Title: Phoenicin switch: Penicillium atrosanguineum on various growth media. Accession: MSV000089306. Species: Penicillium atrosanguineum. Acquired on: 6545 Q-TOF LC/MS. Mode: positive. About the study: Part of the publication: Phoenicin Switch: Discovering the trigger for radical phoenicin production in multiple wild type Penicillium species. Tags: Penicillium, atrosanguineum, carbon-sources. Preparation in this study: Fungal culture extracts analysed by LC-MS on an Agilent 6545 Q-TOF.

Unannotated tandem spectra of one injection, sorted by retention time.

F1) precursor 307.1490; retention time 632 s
large [> 30 %]	289.144
medium [10–30 %]	175.037 187.040 271.133
small [≤ 10 %]	67.055 173.024 191.034 205.048 229.083 247.132 289.838

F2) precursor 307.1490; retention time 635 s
large [> 30 %]	289.144
medium [10–30 %]	175.040 271.134
small [≤ 10 %]	59.059 89.040 119.047 160.052 187.036 203.069 205.047 215.070 265.005 290.140

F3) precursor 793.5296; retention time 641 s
large [> 30 %]	511.288 537.301 617.502
medium [10–30 %]	187.061 239.236 483.292 493.320
small [≤ 10 %]	361.272 542.689

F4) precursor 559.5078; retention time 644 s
large [> 30 %]	559.515
medium [10–30 %]	59.059 99.044
small [≤ 10 %]	45.033 331.098

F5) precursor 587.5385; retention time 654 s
large [> 30 %]	541.273

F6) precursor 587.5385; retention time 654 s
large [> 30 %]	587.547
small [≤ 10 %]	60.043 275.159 331.180 396.202 449.039 543.349

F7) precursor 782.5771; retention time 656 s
large [> 30 %]	695.519
medium [10–30 %]	415.282 708.553
small [≤ 10 %]	142.120 393.294 444.342 474.375 679.526 694.109 695.794 695.823 696.521 711.665 723.497

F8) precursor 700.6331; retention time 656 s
large [> 30 %]	682.635 700.643
medium [10–30 %]	282.278 664.623
small [≤ 10 %]	60.044 140.071 265.248 300.290 381.222 400.378 424.377 442.385 646.610 683.633

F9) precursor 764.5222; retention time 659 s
large [> 30 %]	60.044 101.070 102.091

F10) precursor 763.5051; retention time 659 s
large [> 30 %]	101.070
medium [10–30 %]	60.043 102.091 763.516
small [≤ 10 %]	59.060

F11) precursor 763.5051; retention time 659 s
large [> 30 %]	60.044 101.070
medium [10–30 %]	59.060
small [≤ 10 %]	102.091

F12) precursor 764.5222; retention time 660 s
large [> 30 %]	60.044 102.091
medium [10–30 %]	101.070

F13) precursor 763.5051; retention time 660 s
large [> 30 %]	101.070
medium [10–30 %]	102.091
small [≤ 10 %]	60.044

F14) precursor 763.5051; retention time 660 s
large [> 30 %]	101.070
medium [10–30 %]	60.044 102.091
small [≤ 10 %]	59.060

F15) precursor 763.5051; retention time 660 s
large [> 30 %]	60.044 101.070
medium [10–30 %]	59.060
small [≤ 10 %]	102.091

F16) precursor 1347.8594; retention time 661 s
large [> 30 %]	685.428 685.496
medium [10–30 %]	686.443 1339.506
small [≤ 10 %]	1339.885

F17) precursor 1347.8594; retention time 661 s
large [> 30 %]	685.435 1347.876
small [≤ 10 %]	666.597 686.445

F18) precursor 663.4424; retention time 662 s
large [> 30 %]	551.327 607.391
medium [10–30 %]	495.265
small [≤ 10 %]	41.037 235.127 327.073 429.225 508.373 517.396 545.383 552.330 607.896 608.396

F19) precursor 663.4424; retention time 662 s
large [> 30 %]	439.203 495.266
medium [10–30 %]	57.069 383.140 551.330
small [≤ 10 %]	319.103 327.079 351.211 495.394 496.273 535.355 549.401 552.330

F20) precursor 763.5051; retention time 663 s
large [> 30 %]	101.070
medium [10–30 %]	59.060 60.044
small [≤ 10 %]	102.090

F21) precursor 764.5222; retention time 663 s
large [> 30 %]	60.044 101.070 102.090
small [≤ 10 %]	59.060

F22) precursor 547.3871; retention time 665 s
large [> 30 %]	57.070 235.133 291.152 313.271 547.395
medium [10–30 %]	257.242
small [≤ 10 %]	95.084 323.290

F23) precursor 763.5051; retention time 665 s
large [> 30 %]	101.070
medium [10–30 %]	102.090 763.515
small [≤ 10 %]	60.043

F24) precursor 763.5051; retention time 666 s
large [> 30 %]	101.070
medium [10–30 %]	59.060 60.044
small [≤ 10 %]	102.090

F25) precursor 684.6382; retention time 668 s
large [> 30 %]	666.639
medium [10–30 %]	60.044 282.280 300.286 648.627
small [≤ 10 %]	123.114 211.205 247.243 318.296 384.378 618.611 630.626 667.634 667.651

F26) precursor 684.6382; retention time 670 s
large [> 30 %]	666.638 684.645
medium [10–30 %]	60.044 282.279 648.629 667.645
small [≤ 10 %]	74.058 86.058 264.266 265.252 300.292 301.293 384.387 630.625

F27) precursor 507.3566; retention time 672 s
large [> 30 %]	57.071 67.053 81.066 109.100 195.100 313.269
medium [10–30 %]	69.071 251.125
small [≤ 10 %]	71.087 313.847

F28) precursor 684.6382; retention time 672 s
large [> 30 %]	666.637 684.646
medium [10–30 %]	60.044 282.275 648.623 667.642
small [≤ 10 %]	264.262 265.252 300.287 318.299 384.383 426.390 630.610 648.562

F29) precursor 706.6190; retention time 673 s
large [> 30 %]	417.301 688.630

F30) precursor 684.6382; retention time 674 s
large [> 30 %]	666.639 684.648
medium [10–30 %]	264.266 282.279 300.292 648.625
small [≤ 10 %]	60.043 283.280 384.379 618.611 630.618 666.267 666.821 667.650

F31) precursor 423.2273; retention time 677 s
large [> 30 %]	423.233
medium [10–30 %]	195.098 229.143 251.125
small [≤ 10 %]	83.086 109.098 186.218 195.216 202.219 270.023 421.470

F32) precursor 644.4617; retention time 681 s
large [> 30 %]	59.072 117.078 344.244 515.380 599.471 626.463 627.469 644.471
medium [10–30 %]	160.095 319.158 332.168 472.323 584.453 598.459

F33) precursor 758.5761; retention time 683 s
large [> 30 %]	671.518
medium [10–30 %]	684.556
small [≤ 10 %]	57.034 113.062 369.302 393.298 407.328 415.280 421.341 655.525 671.326 672.526 673.316 714.592

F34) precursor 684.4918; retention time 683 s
large [> 30 %]	667.504
small [≤ 10 %]	542.602 621.306 639.511 666.509 666.625 669.233 676.213

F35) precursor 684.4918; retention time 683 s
large [> 30 %]	667.502
medium [10–30 %]	639.509 666.492
small [≤ 10 %]	59.072 101.069 215.146 282.280 332.168 384.276 384.385 570.397 638.489 666.632 668.500

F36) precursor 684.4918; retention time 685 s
large [> 30 %]	667.499
medium [10–30 %]	639.502 666.491
small [≤ 10 %]	570.798 666.642 667.570 667.901 668.500

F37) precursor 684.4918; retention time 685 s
large [> 30 %]	667.499
medium [10–30 %]	639.507 666.490 666.642 668.508
small [≤ 10 %]	59.072 444.291 455.345 528.383 570.395 584.446 624.471 638.484 667.580

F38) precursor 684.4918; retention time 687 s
large [> 30 %]	667.502
medium [10–30 %]	666.498
small [≤ 10 %]	60.043 542.404 570.402 639.519 640.490 666.638 667.767 668.053 668.486 680.771

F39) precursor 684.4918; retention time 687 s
large [> 30 %]	667.500
medium [10–30 %]	639.503 666.496 684.501
small [≤ 10 %]	59.071 274.164 456.364 528.390 585.457 638.497 640.507 666.637 667.847 668.509

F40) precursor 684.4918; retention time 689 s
large [> 30 %]	667.500
medium [10–30 %]	474.376 528.381 583.477 666.497 666.643 668.500
small [≤ 10 %]	298.708 584.463 639.511 668.116 668.309 679.969 682.848

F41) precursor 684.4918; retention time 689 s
large [> 30 %]	667.501
medium [10–30 %]	59.072 639.504 666.489 668.502
small [≤ 10 %]	58.066 60.046 455.272 456.371 474.381 528.391 542.401 666.642 668.125

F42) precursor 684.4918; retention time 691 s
large [> 30 %]	667.501
medium [10–30 %]	384.275 528.382 639.509 666.631 668.502
small [≤ 10 %]	186.222 204.981 446.275 474.376 544.410 570.401 666.497 668.696

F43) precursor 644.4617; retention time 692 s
large [> 30 %]	627.469 644.471
small [≤ 10 %]	160.801 344.245 388.230 399.975 456.357 515.377 528.383 542.399 599.482 626.451 628.468 629.553

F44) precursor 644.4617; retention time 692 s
large [> 30 %]	59.072 60.080 319.161 403.254 515.381 528.392 599.470 626.467 627.470 644.470
medium [10–30 %]	117.080 456.367 568.403 584.453

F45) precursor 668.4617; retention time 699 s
large [> 30 %]	539.376 623.475 650.464 651.471 668.471
medium [10–30 %]	59.072 200.128 386.222 406.241 497.366 500.322 538.375 566.405 608.399

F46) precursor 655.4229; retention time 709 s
large [> 30 %]	655.432
medium [10–30 %]	150.997 309.149
small [≤ 10 %]	355.279

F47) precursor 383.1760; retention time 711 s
large [> 30 %]	272.095
medium [10–30 %]	368.180

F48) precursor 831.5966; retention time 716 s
large [> 30 %]	831.606
medium [10–30 %]	235.126 551.367 553.392 554.392 619.465
small [≤ 10 %]	67.052 81.069 83.048 115.075 263.240 427.213 552.364 576.501

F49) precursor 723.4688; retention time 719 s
large [> 30 %]	385.157 511.345 548.365 677.420 706.480

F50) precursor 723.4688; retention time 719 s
large [> 30 %]	95.084 235.127 511.336 551.370 723.474
medium [10–30 %]	109.096 169.100 445.261
small [≤ 10 %]	511.580 529.391

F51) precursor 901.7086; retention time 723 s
large [> 30 %]	599.498 621.480
medium [10–30 %]	833.637
small [≤ 10 %]	151.150 553.378 615.357 618.568 621.399 621.443 621.641 622.485 781.607

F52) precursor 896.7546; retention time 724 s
large [> 30 %]	599.503 879.742 896.767
small [≤ 10 %]	121.100 217.189 249.218 263.238 337.275 597.485 600.505 601.519 741.608 850.618 880.742

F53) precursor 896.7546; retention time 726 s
large [> 30 %]	599.500 896.767
medium [10–30 %]	879.740
small [≤ 10 %]	81.070 249.255 261.219 337.274 340.292 597.484 599.446 600.505 601.515 753.599 880.753

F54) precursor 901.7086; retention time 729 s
large [> 30 %]	621.484
medium [10–30 %]	599.498 622.484 833.619
small [≤ 10 %]	81.069 93.069 177.163 525.347 529.347 599.896 601.521 621.580 622.235 739.510

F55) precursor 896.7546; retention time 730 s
large [> 30 %]	599.502 896.766
medium [10–30 %]	600.505 850.626 879.740
small [≤ 10 %]	60.046 95.083 99.081 102.090 189.159 263.238 543.479 880.367 880.731

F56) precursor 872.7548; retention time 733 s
large [> 30 %]	872.767
medium [10–30 %]	60.044
small [≤ 10 %]	69.071 102.090 337.274 463.374 575.504 576.509 599.505 826.576 855.742 856.745 868.633 870.468

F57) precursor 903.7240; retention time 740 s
large [> 30 %]	93.072 121.102 621.486 623.500
medium [10–30 %]	46.064 601.516 835.625 836.657 898.603
small [≤ 10 %]	623.581 701.460 898.686

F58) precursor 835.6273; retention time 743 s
large [> 30 %]	101.072 149.134 155.106 235.127 553.387 554.395 555.403 808.003
medium [10–30 %]	531.401 556.400 623.496
small [≤ 10 %]	533.419 602.520

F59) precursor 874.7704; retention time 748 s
large [> 30 %]	874.782
medium [10–30 %]	577.513
small [≤ 10 %]	60.043 102.091 202.846 531.405 575.497 578.519 601.513 619.531 828.651 857.750 858.766 869.418

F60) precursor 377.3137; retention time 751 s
large [> 30 %]	69.069
medium [10–30 %]	41.037 57.068 81.068
small [≤ 10 %]	43.054 55.054 71.086 83.086 117.070 121.102 159.118 183.115 197.132 237.161

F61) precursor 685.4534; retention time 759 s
large [> 30 %]	163.149 195.099 405.223 491.374 513.348 617.356
medium [10–30 %]	109.107 383.240

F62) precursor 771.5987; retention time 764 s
large [> 30 %]	771.607
medium [10–30 %]	195.099 489.356 515.367
small [≤ 10 %]	95.087 219.208 421.874 552.492 577.516 599.508 767.391

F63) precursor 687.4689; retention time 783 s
large [> 30 %]	195.100 405.220 515.369 687.479
medium [10–30 %]	55.053 67.052 83.083 109.100 113.096 121.102 155.107 493.392
small [≤ 10 %]	303.153 383.245

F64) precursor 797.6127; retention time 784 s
large [> 30 %]	797.622
medium [10–30 %]	467.363
small [≤ 10 %]	102.090 186.219 389.291 608.576 792.722

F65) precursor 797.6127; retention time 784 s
large [> 30 %]	135.117 195.096 493.390 513.347 515.362
medium [10–30 %]	517.380
small [≤ 10 %]	793.108

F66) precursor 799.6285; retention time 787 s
large [> 30 %]	799.640
medium [10–30 %]	195.099 515.369
small [≤ 10 %]	59.059 67.053 79.051 97.103 109.100 240.056 247.243 517.388 605.557 627.528 628.536

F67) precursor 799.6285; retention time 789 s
large [> 30 %]	799.640
medium [10–30 %]	195.098 515.370 517.382
small [≤ 10 %]	60.043 83.085 95.086 137.096 493.380 494.379 495.400 516.368 605.548 627.523

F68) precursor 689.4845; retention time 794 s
large [> 30 %]	195.099 405.223 517.385
medium [10–30 %]	67.053 71.084 109.100 155.106 495.404
small [≤ 10 %]	59.048 111.113 119.083 145.098 383.240 496.410

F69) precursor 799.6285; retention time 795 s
large [> 30 %]	799.639
medium [10–30 %]	195.098 515.371
small [≤ 10 %]	57.069 95.085 153.128 155.106 494.395 515.330 516.370 517.383 605.553 627.529 628.527

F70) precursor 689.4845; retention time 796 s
large [> 30 %]	405.223 517.384 689.494
medium [10–30 %]	495.402
small [≤ 10 %]	67.055 97.101 109.100 123.115 195.098 196.100 383.241 489.344 514.711 518.390

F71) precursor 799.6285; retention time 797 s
large [> 30 %]	195.099 493.385 515.367 517.386 627.538
medium [10–30 %]	69.071 109.100 111.115 151.147 155.107 235.128 265.251 605.544 795.279

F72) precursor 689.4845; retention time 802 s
large [> 30 %]	195.097 405.222 517.384 689.494
medium [10–30 %]	109.101 155.105 495.396
small [≤ 10 %]	81.066 85.098 93.072 110.106 153.051 251.125 518.388

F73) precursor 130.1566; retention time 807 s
large [> 30 %]	100.956 130.158
medium [10–30 %]	60.936 74.096
small [≤ 10 %]	55.935 57.068 86.019 88.952 88.994 110.012

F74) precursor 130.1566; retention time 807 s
large [> 30 %]	43.982 59.929
medium [10–30 %]	55.933 60.938 62.979 100.958
small [≤ 10 %]	59.979

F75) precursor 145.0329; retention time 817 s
large [> 30 %]	104.009
medium [10–30 %]	62.982 103.956
small [≤ 10 %]	55.934 96.960

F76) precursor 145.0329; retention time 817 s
large [> 30 %]	62.982 104.009
medium [10–30 %]	55.934 62.929
small [≤ 10 %]	45.980 57.942 103.956

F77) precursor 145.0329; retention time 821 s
large [> 30 %]	62.982 104.009
medium [10–30 %]	55.934
small [≤ 10 %]	58.940 60.987 62.929 72.937 96.961 103.957

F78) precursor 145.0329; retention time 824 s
large [> 30 %]	104.009
medium [10–30 %]	62.982 96.960
small [≤ 10 %]	45.980 55.934 84.959 103.955 122.973

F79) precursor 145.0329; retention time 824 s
large [> 30 %]	62.982 104.009
medium [10–30 %]	55.934
small [≤ 10 %]	60.986 62.930 72.936 96.961

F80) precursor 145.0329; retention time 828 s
large [> 30 %]	104.009
medium [10–30 %]	62.982 96.961
small [≤ 10 %]	55.935 84.079 85.946 99.044 103.957

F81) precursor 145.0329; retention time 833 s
large [> 30 %]	62.982 104.009
medium [10–30 %]	55.934
small [≤ 10 %]	62.929 69.034 72.937 87.006 96.960 98.937

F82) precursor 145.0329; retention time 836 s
large [> 30 %]	104.009
medium [10–30 %]	62.982 96.960
small [≤ 10 %]	55.934 85.944 100.933 103.957

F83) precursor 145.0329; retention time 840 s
large [> 30 %]	96.960 104.008
medium [10–30 %]	62.981
small [≤ 10 %]	55.933 73.945 103.956

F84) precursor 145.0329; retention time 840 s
large [> 30 %]	62.982 104.008
medium [10–30 %]	55.934
small [≤ 10 %]	44.051 60.987 62.929 63.931 99.957
